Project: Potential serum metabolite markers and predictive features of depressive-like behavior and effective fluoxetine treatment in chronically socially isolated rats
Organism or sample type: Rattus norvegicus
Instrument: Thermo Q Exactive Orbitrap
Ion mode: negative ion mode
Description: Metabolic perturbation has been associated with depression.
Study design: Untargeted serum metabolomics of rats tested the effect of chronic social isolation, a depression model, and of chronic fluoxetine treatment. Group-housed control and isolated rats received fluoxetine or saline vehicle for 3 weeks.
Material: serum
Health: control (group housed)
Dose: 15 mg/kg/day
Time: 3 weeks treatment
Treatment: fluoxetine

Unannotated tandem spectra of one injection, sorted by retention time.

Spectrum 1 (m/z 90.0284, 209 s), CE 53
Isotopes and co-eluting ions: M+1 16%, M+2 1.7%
90.0284, 100; 72.0175, 2; 88.0127, 2; 67.9511, 1; 85.8827, 1

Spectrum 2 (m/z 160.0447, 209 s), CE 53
58.0297, 100; 118.0522, 17; 114.0573, 14; 120.9130, 7

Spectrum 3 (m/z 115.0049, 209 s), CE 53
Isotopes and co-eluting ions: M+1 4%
71.0140, 100; 71.0503, 32; 115.0052, 27; 84.1089, 22

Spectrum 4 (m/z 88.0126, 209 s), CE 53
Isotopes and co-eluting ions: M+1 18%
88.0127, 100; 59.0965, 20; 78.4917, 18

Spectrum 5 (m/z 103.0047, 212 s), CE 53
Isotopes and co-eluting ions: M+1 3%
59.0137, 100; 57.0345, 55; 73.0298, 15

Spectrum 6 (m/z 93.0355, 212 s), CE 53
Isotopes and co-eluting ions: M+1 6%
93.0354, 100; 65.0396, 5; 75.0243, 1

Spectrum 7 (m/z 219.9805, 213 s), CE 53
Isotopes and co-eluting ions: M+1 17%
94.0388, 100; 138.0290, 35; 93.0354, 21; 219.9799, 6; 140.0335, 5; 96.0426, 3; 98.9568, 3; 66.0429, 2

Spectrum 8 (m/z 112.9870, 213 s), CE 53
68.9958, 100; 112.9874, 5; 91.9752, 4; 85.0302, 4

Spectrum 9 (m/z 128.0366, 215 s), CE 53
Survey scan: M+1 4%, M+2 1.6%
128.0368, 100; 84.0463, 2; 82.0306, 1; 84.9044, 1

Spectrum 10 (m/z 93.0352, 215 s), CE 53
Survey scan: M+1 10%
93.0355, 100; 65.0397, 5; 75.0244, 1

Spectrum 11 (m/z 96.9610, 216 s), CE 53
96.9611, 100; 79.9577, 27

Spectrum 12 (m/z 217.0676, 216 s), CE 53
93.0354, 100; 137.0257, 32; 96.9610, 4; 65.0396, 3

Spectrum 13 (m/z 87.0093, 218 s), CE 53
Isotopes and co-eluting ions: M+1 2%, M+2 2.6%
87.0093, 100; 52.2822, 7; 54.9039, 6

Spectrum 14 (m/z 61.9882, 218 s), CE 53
61.9882, 100

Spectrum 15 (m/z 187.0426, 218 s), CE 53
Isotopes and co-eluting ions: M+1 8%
115.0222, 100; 187.0429, 83; 66.0098, 3; 71.0139, 3

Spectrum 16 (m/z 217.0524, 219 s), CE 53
93.0354, 100; 137.0257, 31; 96.9610, 4; 65.0396, 3

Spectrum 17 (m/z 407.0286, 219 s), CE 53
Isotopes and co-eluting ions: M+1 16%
93.0354, 100; 216.9823, 43; 137.0258, 37; 196.1031, 17; 332.2970, 16; 117.0698, 15; 161.8973, 14; 136.9953, 13

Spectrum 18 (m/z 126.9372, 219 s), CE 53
82.9467, 100; 91.9759, 54

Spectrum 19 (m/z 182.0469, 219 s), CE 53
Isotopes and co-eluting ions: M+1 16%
138.0573, 100; 108.0467, 86; 182.0470, 24; 92.1301, 12

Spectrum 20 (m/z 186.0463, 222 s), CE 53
114.0258, 100; 186.0464, 88; 91.9748, 15; 176.0191, 10; 65.9689, 7

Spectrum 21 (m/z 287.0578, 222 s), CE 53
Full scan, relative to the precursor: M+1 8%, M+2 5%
115.0221, 100; 287.0576, 58; 99.0817, 16; 214.0518, 15; 72.8980, 14

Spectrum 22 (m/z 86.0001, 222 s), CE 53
86.0002, 100; 70.3487, 16; 63.6706, 14; 51.0186, 12

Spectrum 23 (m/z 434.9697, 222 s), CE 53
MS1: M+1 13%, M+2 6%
93.0354, 100; 137.0256, 28; 216.9814, 21; 429.4786, 13; 94.0558, 11; 53.0385, 11; 59.0711, 10

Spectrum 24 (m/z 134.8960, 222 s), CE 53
134.8961, 100; 99.9269, 56; 115.0221, 13; 89.0249, 12; 111.0468, 10; 90.0100, 9

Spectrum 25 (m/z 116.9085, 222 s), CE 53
73.0297, 100; 99.9269, 55; 71.0503, 25; 96.1085, 15

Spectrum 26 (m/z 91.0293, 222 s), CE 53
91.0292, 100; 59.4167, 14; 77.7652, 13; 57.1397, 12; 77.1421, 12; 66.7179, 12

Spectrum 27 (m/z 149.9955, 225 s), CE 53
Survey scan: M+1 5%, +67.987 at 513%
149.9960, 100; 93.0351, 70; 106.0057, 54; 107.0387, 31; 66.0461, 25

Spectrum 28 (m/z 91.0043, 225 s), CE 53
87.6943, 100; 58.7484, 88; 68.9280, 87

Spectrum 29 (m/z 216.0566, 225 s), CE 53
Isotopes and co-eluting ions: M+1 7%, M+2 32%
114.0258, 100; 216.0565, 82; 93.0353, 24; 64.0540, 8; 56.9661, 7; 90.0020, 7

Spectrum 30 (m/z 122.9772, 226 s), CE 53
79.9577, 100; 122.9770, 20; 94.9817, 20; 63.9085, 5; 112.0018, 4

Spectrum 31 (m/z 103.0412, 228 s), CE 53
59.0137, 100; 103.0412, 48; 57.0343, 44; 73.0298, 24

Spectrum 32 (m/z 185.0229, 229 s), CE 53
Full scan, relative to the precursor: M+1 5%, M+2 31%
62.3164, 100; 61.4330, 99; 77.0870, 95; 76.6116, 91; 61.6868, 88

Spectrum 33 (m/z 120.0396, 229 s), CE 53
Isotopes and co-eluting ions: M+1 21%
120.0396, 100; 72.9933, 26; 73.9966, 21; 75.0090, 18; 61.9884, 16; 76.0124, 16; 51.9452, 11; 72.0071, 10; 75.9109, 10; 59.9170, 9

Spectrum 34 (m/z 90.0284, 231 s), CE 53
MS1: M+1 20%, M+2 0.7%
90.0285, 100; 52.6632, 2; 52.4617, 2

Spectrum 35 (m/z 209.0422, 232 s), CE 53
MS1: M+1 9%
91.9731, 100; 187.6699, 51; 119.0902, 46; 115.0631, 45; 79.3611, 44; 53.2678, 44; 59.0958, 42; 76.6980, 42; 103.6657, 40; 76.3495, 39; 118.7628, 39; 68.7028, 39; 51.2756, 36; 52.1017, 35; 52.3359, 35

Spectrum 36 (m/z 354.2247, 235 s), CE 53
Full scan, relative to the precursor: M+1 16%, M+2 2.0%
61.9883, 100

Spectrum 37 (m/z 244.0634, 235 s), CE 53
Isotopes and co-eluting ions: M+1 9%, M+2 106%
115.0223, 100; 61.9883, 52; 244.0632, 42; 99.9267, 13; 145.0070, 11; 195.0178, 11

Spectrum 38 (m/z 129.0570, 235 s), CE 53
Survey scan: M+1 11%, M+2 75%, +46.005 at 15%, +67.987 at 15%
129.0571, 100; 84.9438, 80; 91.9726, 78; 54.9675, 74

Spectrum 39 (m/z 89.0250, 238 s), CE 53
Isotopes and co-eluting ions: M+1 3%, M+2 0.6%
89.0250, 100; 71.0139, 3; 87.0091, 2

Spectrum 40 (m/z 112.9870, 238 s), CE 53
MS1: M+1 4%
68.9958, 100; 55.3239, 6; 112.9871, 6; 100.3351, 6; 67.5845, 6
